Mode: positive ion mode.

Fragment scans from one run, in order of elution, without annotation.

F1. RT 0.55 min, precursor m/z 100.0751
**vs [over 50%]** 100.0773
**m [4 to 15%]** 97.0280

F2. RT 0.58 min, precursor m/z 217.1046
**vs [over 50%]** 217.1044
**m [4 to 15%]** 97.9906, 112.0882, 114.9429, 116.9851, 134.9944, 173.0775, 173.9825, 176.9800, 192.9768, 194.9434

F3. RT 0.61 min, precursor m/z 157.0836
**vs [over 50%]** 157.0840
**s [15 to 50%]** 116.9878, 132.9534, 150.9667
**m [4 to 15%]** 153.0080

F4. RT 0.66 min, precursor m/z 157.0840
**vs [over 50%]** 157.0841
**s [15 to 50%]** 150.9684
**m [4 to 15%]** 99.0790, 112.0773, 115.9609, 116.9902, 125.0017, 131.0017, 132.9593, 133.9774, 134.9987, 142.9511

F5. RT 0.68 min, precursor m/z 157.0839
**vs [over 50%]** 157.0845
**m [4 to 15%]** 90.9486, 98.9657, 98.9769, 116.9870, 125.0003, 129.9966, 131.9766, 138.0581, 139.9651, 154.0160, 154.0574
**w [up to 4%]** 97.0563, 150.9688, 152.0232

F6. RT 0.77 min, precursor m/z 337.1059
**vs [over 50%]** 337.1093
**m [4 to 15%]** 97.1003, 105.0726, 124.0407, 151.0284, 158.0171, 159.0093, 195.0466, 219.1142, 224.2115, 245.9648, 271.9175, 275.1182, 277.1655, 288.9240, 291.0178, 315.8766, 329.8983, 335.1525, 335.1813

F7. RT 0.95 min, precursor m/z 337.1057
**vs [over 50%]** 337.1064
**m [4 to 15%]** 101.0622, 121.9924, 204.9933, 246.9922, 266.0362, 277.1235, 282.0878, 320.9908, 335.1896
**w [up to 4%]** 84.0798, 173.0172, 188.0728, 193.9221, 243.0464, 261.1782, 291.0005, 297.0520, 297.9489, 312.9200, 323.8936, 333.3831, 334.9835

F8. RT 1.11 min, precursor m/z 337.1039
**vs [over 50%]** 337.1042
**m [4 to 15%]** 173.9630, 186.9436, 194.8382, 209.0879, 217.0057, 228.0630, 230.0841, 237.1291, 248.9988, 294.1751, 301.1300, 335.1635

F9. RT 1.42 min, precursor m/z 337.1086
**vs [over 50%]** 337.1053
**m [4 to 15%]** 163.0139, 217.0698, 250.1285, 262.1057, 304.9195, 315.0878, 335.1342, 335.1633

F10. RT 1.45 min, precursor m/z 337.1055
**vs [over 50%]** 337.1035
**m [4 to 15%]** 109.0904, 137.0615, 147.0668, 170.9770, 171.0158, 184.0984, 236.0194, 248.0448, 264.1114, 267.0943, 310.8426, 311.1965, 321.8078, 333.9435, 335.1952

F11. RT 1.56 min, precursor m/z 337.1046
**vs [over 50%]** 337.1055
**m [4 to 15%]** 121.0757, 151.9832, 166.0759, 191.0125, 205.0783, 211.0270, 215.8450, 236.9544, 301.1818, 313.2293, 335.1819
**w [up to 4%]** 235.0065, 331.2250

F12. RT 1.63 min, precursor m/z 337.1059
**vs [over 50%]** 337.1060
**m [4 to 15%]** 149.9973, 159.0107, 167.0160, 187.0860, 233.0662, 243.1973, 248.9518, 280.9395, 289.1402, 294.1065, 308.7926, 334.9880

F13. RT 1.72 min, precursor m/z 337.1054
**vs [over 50%]** 337.1039
**m [4 to 15%]** 154.9375, 205.0259, 271.1076, 300.0648, 306.0632, 307.9795, 315.0052, 319.2356, 335.2163
**w [up to 4%]** 255.8957, 279.0154, 316.9020

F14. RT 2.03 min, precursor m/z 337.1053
**vs [over 50%]** 337.1031
**m [4 to 15%]** 86.0954, 197.0938, 247.1669, 255.1421, 258.9816, 267.0666, 279.0312, 301.9428, 334.1919, 335.1873, 335.2191

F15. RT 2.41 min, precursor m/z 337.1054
**vs [over 50%]** 337.1091
**m [4 to 15%]** 124.0455, 193.0688, 193.1181, 203.0237, 213.0959, 213.1189, 242.0495, 243.0751, 256.1944, 276.0866, 290.0544, 293.0825, 297.0677, 305.1292, 317.1734, 324.1103
**w [up to 4%]** 151.0420, 211.1095, 235.0961, 261.1453, 285.0502, 318.0967, 319.2828, 332.2159, 335.1645

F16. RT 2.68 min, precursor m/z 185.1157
**vs [over 50%]** 185.1156
**m [4 to 15%]** 79.0195, 84.9594, 95.0802, 116.9899, 117.9689, 125.9857, 126.9673, 134.9939, 149.1307, 153.0022, 162.0055, 162.0367, 162.9985, 163.1284, 174.0508, 176.0244, 177.0267, 181.1266, 182.9874
**w [up to 4%]** 119.0159, 121.0980, 131.0806, 163.1168

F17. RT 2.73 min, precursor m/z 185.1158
**vs [over 50%]** 185.1144
**s [15 to 50%]** 125.0374, 163.1164
**m [4 to 15%]** 75.0408, 84.9577, 93.0391, 98.9737, 102.9750, 117.0715, 127.0922, 139.0769, 143.1188, 143.9538, 145.1198, 146.0277, 149.0272, 155.0083, 156.1395, 163.0009, 173.0785

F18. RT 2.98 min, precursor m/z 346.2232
**vs [over 50%]** 230.1396, 346.2257
**s [15 to 50%]** 174.0780, 286.2017
**m [4 to 15%]** 102.0471, 102.0688, 116.0623, 117.0607, 122.0341, 135.1156, 147.0421, 162.0602, 172.1419, 173.0953, 177.0612, 185.1184, 208.0884, 215.1337, 231.1461, 237.1060, 263.1117, 270.1628, 302.1608, 315.1312, 321.1528, 324.1086, 328.2734, 331.1323

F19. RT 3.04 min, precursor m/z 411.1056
**vs [over 50%]** 411.1035
**s [15 to 50%]** 117.0717, 139.0691
**m [4 to 15%]** 83.0833, 109.1041, 141.0739, 142.0751, 161.0569, 181.0523, 257.0751, 259.0969, 262.1147, 275.0413, 281.1409, 291.1997, 294.1844, 297.1585, 306.0110, 310.0359, 313.1753, 326.0921, 346.2204, 351.2517, 359.2148, 370.0749, 376.0988, 393.0503, 401.1371

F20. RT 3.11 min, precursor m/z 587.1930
**vs [over 50%]** 151.0395, 587.1900
**s [15 to 50%]** 103.0555, 137.0573, 155.0509, 177.0713, 207.0666, 250.0649, 251.0749, 281.0856, 302.1177, 339.0980, 391.1106, 402.1517, 463.1359, 464.2237
**m [4 to 15%]** 89.0547, 153.0499, 199.0453, 218.0929, 252.0957, 269.0905, 279.0803, 371.0993, 452.1363, 463.0715, 465.1472, 585.3225

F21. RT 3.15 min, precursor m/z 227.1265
**vs [over 50%]** 227.1256
**s [15 to 50%]** 205.1000
**m [4 to 15%]** 84.9603, 85.1015, 94.9819, 98.9771, 107.0732, 141.0673, 151.0730, 156.0690, 176.0175, 192.9806, 195.1387, 197.0873, 204.0132, 212.0234, 225.0618

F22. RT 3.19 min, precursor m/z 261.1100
**vs [over 50%]** 261.1120
**m [4 to 15%]** 98.9818, 137.0597, 176.0231, 177.0024, 183.0657, 195.0146, 202.0633, 225.0595, 227.0737, 237.0471, 239.7367
**w [up to 4%]** 99.0400, 116.9868, 189.0084, 200.1529, 207.9882, 209.2162, 229.0086

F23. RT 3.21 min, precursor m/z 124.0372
**vs [over 50%]** 124.0402
**m [4 to 15%]** 80.0498, 90.0202, 119.0382

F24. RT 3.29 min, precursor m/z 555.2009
**vs [over 50%]** 137.0599, 431.1473
**s [15 to 50%]** 202.0813, 207.0664, 235.0736, 298.0972, 321.1152, 340.1153, 432.1382
**m [4 to 15%]** 131.0855, 151.0361, 160.1051, 179.0856, 183.1084, 203.0204, 248.0751, 271.0823, 278.0870, 290.0839, 300.1312, 305.1023, 314.0986, 325.0948, 331.0942, 399.1331, 432.1662, 437.1132, 508.5959

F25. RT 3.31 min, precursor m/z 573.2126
**vs [over 50%]** 137.0603
**s [15 to 50%]** 129.0715, 131.0419, 151.0375, 152.0405, 161.0604, 215.1104, 225.0907, 297.1117, 345.1314, 421.1658
**m [4 to 15%]** 150.0540, 153.0696, 159.0494, 159.1216, 175.0417, 175.0766, 177.0768, 185.0571, 191.0942, 217.0782, 265.0824, 272.1097, 309.1101, 347.1316, 376.1379, 403.1515, 404.1415

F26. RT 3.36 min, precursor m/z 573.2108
**vs [over 50%]** 137.0598, 151.0403
**s [15 to 50%]** 125.0220, 152.0440, 160.0523, 161.0596, 163.0802, 191.0821, 201.0958, 216.1093, 219.0744, 253.1046, 259.0975, 283.0737, 349.1396, 376.1481, 381.1335, 400.6823, 421.1615
**m [4 to 15%]** 162.0697, 188.0840, 193.0688, 215.1025, 271.1148, 309.0793, 375.1571, 389.1545, 431.0983

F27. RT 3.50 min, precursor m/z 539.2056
**vs [over 50%]** 137.0615, 151.0416, 191.0696
**s [15 to 50%]** 115.0533, 152.0423, 175.0764, 205.0638, 213.0751, 216.0946, 229.0932, 254.0683, 257.1097, 258.1032, 269.1038, 277.0925, 287.1095, 303.1062, 307.0985, 315.1079, 317.1210, 321.0916, 330.1268, 333.1188, 347.1293, 359.1339, 498.5012, 511.1843, 539.2007

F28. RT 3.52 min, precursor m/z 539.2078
**vs [over 50%]** 137.0609, 151.0389, 191.0729
**s [15 to 50%]** 131.0480, 175.0751, 181.0671, 218.0736, 289.0871, 317.1174, 321.1158, 335.1285, 347.1293, 521.2100
**m [4 to 15%]** 128.0618, 163.0715, 176.0738, 189.0746, 189.0914, 235.0753, 270.0705, 285.0915, 290.0924, 307.0966, 333.1116, 334.1137, 335.0887, 345.1068, 349.1450

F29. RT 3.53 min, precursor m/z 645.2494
**vs [over 50%]** 297.1131
**s [15 to 50%]** 137.0593, 187.0744, 298.1165, 333.1129, 335.1259, 521.1938
**m [4 to 15%]** 165.0722, 175.0758, 177.0962, 201.0870, 205.0666, 222.0672, 237.0939, 239.0743, 260.0858, 265.0846, 267.0636, 277.0904, 289.0943, 299.1289, 303.0927, 309.1142, 321.1084, 334.1261, 336.1395, 347.1296, 645.2468

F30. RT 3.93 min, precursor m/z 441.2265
**vs [over 50%]** 441.2286
**m [4 to 15%]** 79.0557, 106.0728, 108.0901, 117.1058, 123.0790, 133.1011, 135.1163, 143.0831, 156.1039, 161.1354, 171.1146, 183.0605, 194.1018, 225.1532, 243.1066, 281.2286, 307.0177, 337.0426, 338.0791, 361.4270, 361.9818, 371.1338, 373.2245, 391.1227, 395.2220, 401.2181, 423.2106

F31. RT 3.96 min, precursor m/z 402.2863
**vs [over 50%]** 286.2023, 402.2860
**m [4 to 15%]** 230.1414, 287.2053
**w [up to 4%]** 172.1346, 174.0782

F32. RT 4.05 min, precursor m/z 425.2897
**vs [over 50%]** 425.2885
**s [15 to 50%]** 215.0856
**m [4 to 15%]** 90.0637, 99.1145, 163.0508, 245.1542, 285.2417, 365.2036, 385.1559
**w [up to 4%]** 97.0361, 98.9746, 109.1004, 151.0364, 153.0187, 171.0365, 247.0935, 254.2493, 254.2731, 291.0575, 293.0445, 298.9935, 301.1694, 332.2202, 335.1788, 341.0460, 369.3095, 387.1409, 408.2493

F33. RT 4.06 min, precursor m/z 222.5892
**vs [over 50%]** 211.0810
**s [15 to 50%]** 202.0755
**m [4 to 15%]** 145.0636, 187.0294, 187.1473, 191.1019, 192.0518, 193.0675, 197.0205, 198.0203, 202.0462, 202.2603, 211.1273, 220.0845
**w [up to 4%]** 131.0810, 131.9721, 137.0329, 158.9688, 173.0541, 179.0038, 200.0183, 202.2480, 209.0171, 211.8460, 215.0184, 221.0863

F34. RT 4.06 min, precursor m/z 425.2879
**vs [over 50%]** 425.2883
**s [15 to 50%]** 285.2399
**m [4 to 15%]** 123.0416, 129.0397, 167.0570, 173.0169, 173.1339, 178.9982, 181.0658, 197.0145, 203.1819, 212.9825, 215.0244, 215.1020, 215.1812, 217.1055, 250.0265, 254.2440, 274.0332, 279.0852, 360.1480, 367.0689, 406.1269, 423.1805
**w [up to 4%]** 85.1031, 197.0789, 216.0578, 256.2540

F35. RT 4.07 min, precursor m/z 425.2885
**vs [over 50%]** 425.2894
**s [15 to 50%]** 285.2429
**m [4 to 15%]** 215.0928
**w [up to 4%]** 124.0163, 129.0563, 150.0438, 155.1002, 159.0790, 176.0811, 198.0588, 205.1264, 211.2041, 216.0900, 231.1380, 239.0873, 253.1614, 254.2630, 263.0885, 286.2480, 309.0840, 345.0253, 385.1307, 392.7325, 393.7339, 403.1344, 408.2470, 411.3050, 418.1030

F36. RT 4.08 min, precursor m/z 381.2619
**vs [over 50%]** 381.2619
**m [4 to 15%]** 83.0505, 85.0631, 131.0838, 137.0602, 182.0605, 202.1650, 205.1317, 293.1371, 359.2439, 360.6664, 362.1958, 379.2802

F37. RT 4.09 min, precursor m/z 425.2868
**vs [over 50%]** 425.2877
**s [15 to 50%]** 215.0881
**m [4 to 15%]** 171.0624, 217.1029
**w [up to 4%]** 80.9526, 123.0428, 128.0600, 141.0512, 145.0185, 147.1159, 172.9436, 205.0725, 216.1012, 218.0637, 245.0513, 265.1116, 361.8663, 364.1447, 365.2094, 365.2749, 370.0612, 379.1181, 380.7193, 383.1479, 387.2470, 388.0382, 421.8689, 423.2026

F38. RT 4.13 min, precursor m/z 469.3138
**vs [over 50%]** 469.3153
**s [15 to 50%]** 215.0869, 259.1115
**m [4 to 15%]** 80.9503, 131.0499, 182.1111, 207.0429, 251.0621, 260.1204, 281.1434, 292.0261, 352.1604, 368.9956, 409.3004, 426.1847, 456.3090
**w [up to 4%]** 188.9856

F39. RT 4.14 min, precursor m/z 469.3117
**vs [over 50%]** 469.3180
**s [15 to 50%]** 215.0884, 216.0825
**m [4 to 15%]** 123.0409, 132.9865, 147.0870, 154.9301, 156.9724, 189.0132, 212.0906, 217.1145, 314.1703, 337.2156, 384.3037, 401.2722, 405.2618, 413.1470, 414.1239, 414.1631, 448.0296, 466.2733

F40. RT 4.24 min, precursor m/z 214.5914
**vs [over 50%]** 203.0820
**s [15 to 50%]** 123.0429, 133.9296, 137.0555, 160.0286, 179.0038
**m [4 to 15%]** 124.0460, 131.9314, 132.9646, 133.9493, 138.0734, 152.9435, 155.1010, 160.9918, 165.9918, 168.9747, 172.9640, 173.9472, 184.0047, 191.9687, 193.0985, 197.0162, 205.0917, 210.9826, 212.0061
**w [up to 4%]** 165.0675

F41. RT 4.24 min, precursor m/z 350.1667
**vs [over 50%]** 137.0589, 175.1156, 197.0110, 207.1408
**s [15 to 50%]** 109.0658, 122.0406, 123.0425, 160.0297, 160.9894, 168.0065, 176.1157, 179.0000, 194.9924, 208.1312, 215.0263
**m [4 to 15%]** 111.1156, 133.0656, 146.0709, 147.0780, 153.0370, 159.0451, 165.0914, 168.0443, 203.0201, 263.0165, 267.0858, 277.1896, 321.1208

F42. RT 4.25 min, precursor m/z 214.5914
**vs [over 50%]** 193.0594, 203.0819
**s [15 to 50%]** 204.0876, 212.0874
**m [4 to 15%]** 97.0296, 122.0354, 123.0419, 126.0992, 131.9267, 149.9398, 151.9401, 155.9756, 161.0049, 166.0216, 167.1004, 168.0454, 170.9937, 173.9825, 178.0374, 184.0075, 186.0896, 188.0526, 193.9964, 194.0686, 197.0143, 198.0273, 209.9847, 212.9886

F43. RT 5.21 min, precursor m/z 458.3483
**vs [over 50%]** 458.3492
**s [15 to 50%]** 286.2027, 342.2653
**m [4 to 15%]** 172.1347, 230.1370, 343.2649, 346.2213
**w [up to 4%]** 82.9445, 86.1031, 102.0529, 116.0682, 124.0369, 129.0527, 139.0728, 151.1122, 173.1342, 175.0768, 225.0342, 226.8891, 231.1380, 238.1438, 247.9740, 287.2066, 362.9347, 382.2284, 403.0251, 421.4338, 451.2678

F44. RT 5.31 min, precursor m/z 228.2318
**vs [over 50%]** 228.2328
**m [4 to 15%]** 95.0854, 102.9692, 116.9424, 125.0408, 125.9828, 127.0125, 153.0644, 172.1749, 187.8045, 195.0421

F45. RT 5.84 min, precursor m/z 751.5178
**vs [over 50%]** 751.5150
**m [4 to 15%]** 89.0607, 441.2776
**w [up to 4%]** 112.9951, 133.0876, 157.1213, 160.0458, 177.1153, 181.0992, 183.0815, 252.8971, 255.0531, 394.1332, 435.2254, 474.8759, 487.1783, 507.9145, 547.3240, 563.3115, 591.4272, 691.9545, 717.3182, 720.4689, 728.2372, 728.7678, 748.1400, 749.5508

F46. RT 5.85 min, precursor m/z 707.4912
**vs [over 50%]** 707.4883
**w [up to 4%]** 89.0587, 90.0631, 102.0675, 124.0442, 133.0896, 177.1044, 210.8565, 221.1097, 233.1312, 264.8780, 266.9543, 321.1264, 410.9048, 454.7896, 462.2741, 470.9860, 492.2999, 504.3096, 506.3275, 525.2894, 553.1921, 566.7775, 576.0281, 650.2084, 664.9985, 700.7201, 704.5369

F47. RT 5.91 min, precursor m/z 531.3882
**vs [over 50%]** 531.3865
**w [up to 4%]** 126.9788, 173.0996, 219.0395, 251.1239, 253.1050, 293.0828, 296.9432, 332.2228, 439.2646, 475.2779, 508.2286

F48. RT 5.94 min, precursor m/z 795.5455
**vs [over 50%]** 795.5462
**w [up to 4%]** 87.0042, 89.0609, 133.0846, 179.0565, 181.0867, 182.9526, 204.0848, 208.9887, 215.1290, 219.0841, 269.8954, 271.2527, 303.2526, 315.2710, 316.7707, 349.0855, 356.2156, 357.1259, 396.1785, 400.2246, 433.9908, 437.2221, 441.2559, 583.0035, 726.3722, 791.5949, 793.2573

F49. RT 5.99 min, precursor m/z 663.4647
**vs [over 50%]** 663.4668
**w [up to 4%]** 109.1017, 133.0899, 161.1193, 161.1356, 179.1158, 215.0596, 222.0920, 264.1700, 294.1811, 315.0898, 317.0902, 317.1782, 333.1519, 335.1950, 336.2006, 374.0945, 455.3052, 502.2562, 618.0988, 621.0921, 660.5378, 661.3757

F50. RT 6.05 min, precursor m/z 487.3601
**vs [over 50%]** 487.3605
**m [4 to 15%]** 155.1116, 243.1325, 283.1722, 485.3583
**w [up to 4%]** 82.9429, 177.0860, 222.9381, 222.9599, 378.0009, 422.3303, 445.0897, 476.2765

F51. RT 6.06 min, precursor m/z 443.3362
**vs [over 50%]** 443.3349
**m [4 to 15%]** 93.0716, 117.0700, 165.0662, 165.0910, 166.0926, 177.1017, 191.1064, 206.9705, 231.1256, 259.0333, 317.1876, 359.1607
**w [up to 4%]** 441.2874
